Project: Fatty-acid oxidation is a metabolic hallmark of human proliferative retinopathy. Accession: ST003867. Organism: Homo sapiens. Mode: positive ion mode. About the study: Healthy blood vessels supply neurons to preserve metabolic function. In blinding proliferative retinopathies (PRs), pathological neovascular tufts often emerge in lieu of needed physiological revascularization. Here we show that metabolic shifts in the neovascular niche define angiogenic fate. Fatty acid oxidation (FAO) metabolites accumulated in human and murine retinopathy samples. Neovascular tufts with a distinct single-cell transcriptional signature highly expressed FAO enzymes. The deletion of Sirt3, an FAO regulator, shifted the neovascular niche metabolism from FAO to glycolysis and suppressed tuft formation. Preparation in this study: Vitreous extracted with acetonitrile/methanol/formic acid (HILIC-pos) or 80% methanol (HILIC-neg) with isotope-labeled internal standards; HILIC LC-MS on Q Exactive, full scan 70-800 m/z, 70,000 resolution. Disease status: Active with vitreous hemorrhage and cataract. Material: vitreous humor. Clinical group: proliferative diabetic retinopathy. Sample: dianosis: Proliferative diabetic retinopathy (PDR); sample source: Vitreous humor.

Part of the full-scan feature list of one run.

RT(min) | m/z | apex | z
4.33 | 75.055 | 1.9e5 | -
4.33 | 214.085 | 1.7e5 | -
4.33 | 237.042 | 1.4e5 | -
4.33 | 181.133 | 1.1e5 | -
4.34 | 195.113 | 1.5e6 | 1
4.34 | 195.123 | 1.5e6 | 1
4.34 | 170.033 | 8.0e5 | -
4.34 | 133.086 | 2.0e5 | -
4.34 | 224.988 | 1.9e5 | -
4.34 | 151.075 | 1.5e5 | -
4.35 | 141.041 | 1.0e6 | -
4.35 | 138.055 | 6.9e5 | -
4.35 | 185.030 | 2.4e5 | -
4.35 | 419.975 | 2.3e5 | -
4.35 | 87.044 | 2.2e5 | -
4.35 | 72.081 | 1.7e5 | -
4.35 | 127.050 | 1.5e5 | -
4.35 | 686.541 | 1.4e5 | 1
4.35 | 169.286 | 1.2e5 | -
4.35 | 299.103 | 1.2e5 | -
4.36 | 217.107 | 5.8e5 | -
4.36 | 184.046 | 4.5e5 | -
4.36 | 214.084 | 2.4e5 | -
4.36 | 376.124 | 2.4e5 | -
4.36 | 534.182 | 2.0e5 | 1
4.36 | 111.080 | 1.6e5 | -
4.36 | 408.062 | 1.6e5 | -
4.36 | 217.159 | 1.5e5 | -
4.36 | 282.994 | 1.4e5 | -
4.36 | 147.011 | 1.3e5 | -
4.36 | 213.123 | 1.2e5 | -
4.36 | 264.983 | 1.1e5 | -
4.37 | 263.103 | 4.2e5 | -
4.37 | 152.107 | 2.1e5 | -
4.37 | 299.168 | 1.9e5 | -
4.37 | 183.065 | 1.2e5 | -
4.38 | 246.097 | 1.2e5 | -
4.38 | 111.092 | 1.7e5 | -
4.38 | 121.065 | 1.7e5 | -
4.38 | 169.097 | 1.3e5 | -
4.38 | 120.995 | 1.3e5 | -
4.38 | 128.042 | 1.2e5 | -
4.39 | 104.071 | 3.7e5 | -
4.39 | 205.016 | 3.4e5 | -
4.39 | 223.027 | 2.0e5 | -
4.39 | 386.146 | 1.3e5 | -
4.39 | 154.063 | 1.3e5 | -
4.40 | 168.066 | 3.0e5 | -
4.40 | 402.106 | 1.6e5 | -
4.40 | 258.064 | 1.3e5 | -
4.40 | 175.006 | 1.2e5 | -
4.40 | 174.076 | 1.1e5 | -
4.40 | 146.053 | 1.1e5 | -
4.42 | 672.526 | 1.9e5 | 1
4.42 | 276.075 | 1.1e5 | -
4.43 | 184.060 | 1.3e5 | -
4.44 | 253.128 | 1.3e5 | -
4.44 | 658.510 | 1.2e5 | 1
4.45 | 114.066 | 2.6e5 | -
4.47 | 274.122 | 2.0e5 | -
4.47 | 169.061 | 1.8e5 | -
4.48 | 88.039 | 1.1e6 | -
4.48 | 150.091 | 3.1e5 | -
4.48 | 185.092 | 2.5e5 | -
4.48 | 121.072 | 2.4e5 | -
4.48 | 74.024 | 1.5e5 | -
4.48 | 187.071 | 1.3e5 | -
4.49 | 230.048 | 9.9e5 | 1
4.49 | 116.034 | 4.3e5 | -
4.50 | 80.948 | 3.0e5 | -
4.51 | 190.071 | 1.2e6 | -
4.51 | 220.081 | 3.7e5 | 1
4.52 | 550.629 | 6.6e5 | 1
4.52 | 415.211 | 7.7e5 | -
4.52 | 174.040 | 6.8e5 | -
4.52 | 235.056 | 6.8e5 | -
4.52 | 172.060 | 5.7e5 | 1
4.52 | 369.352 | 3.8e5 | -
4.52 | 162.112 | 2.4e5 | -
4.52 | 522.597 | 2.3e5 | 1
4.52 | 271.165 | 1.7e5 | -
4.52 | 152.071 | 1.5e5 | -
4.52 | 255.072 | 1.2e5 | -
4.53 | 171.088 | 7.6e5 | 1
4.53 | 148.060 | 3.4e5 | -
4.53 | 191.962 | 1.3e5 | -
4.54 | 199.082 | 1.5e6 | 1
4.54 | 239.077 | 1.3e5 | -
4.55 | 273.168 | 4.6e5 | 1
4.55 | 281.113 | 4.0e5 | 1
4.55 | 257.070 | 2.7e5 | -
4.55 | 390.139 | 1.9e5 | -
4.55 | 245.174 | 1.6e5 | -
4.55 | 242.126 | 1.4e5 | -
4.55 | 137.060 | 1.2e5 | -
4.55 | 170.045 | 1.2e5 | -
4.56 | 142.061 | 8.3e5 | 1
4.56 | 203.052 | 3.2e5 | -
4.56 | 91.054 | 2.2e5 | -
4.58 | 368.082 | 9.4e5 | -
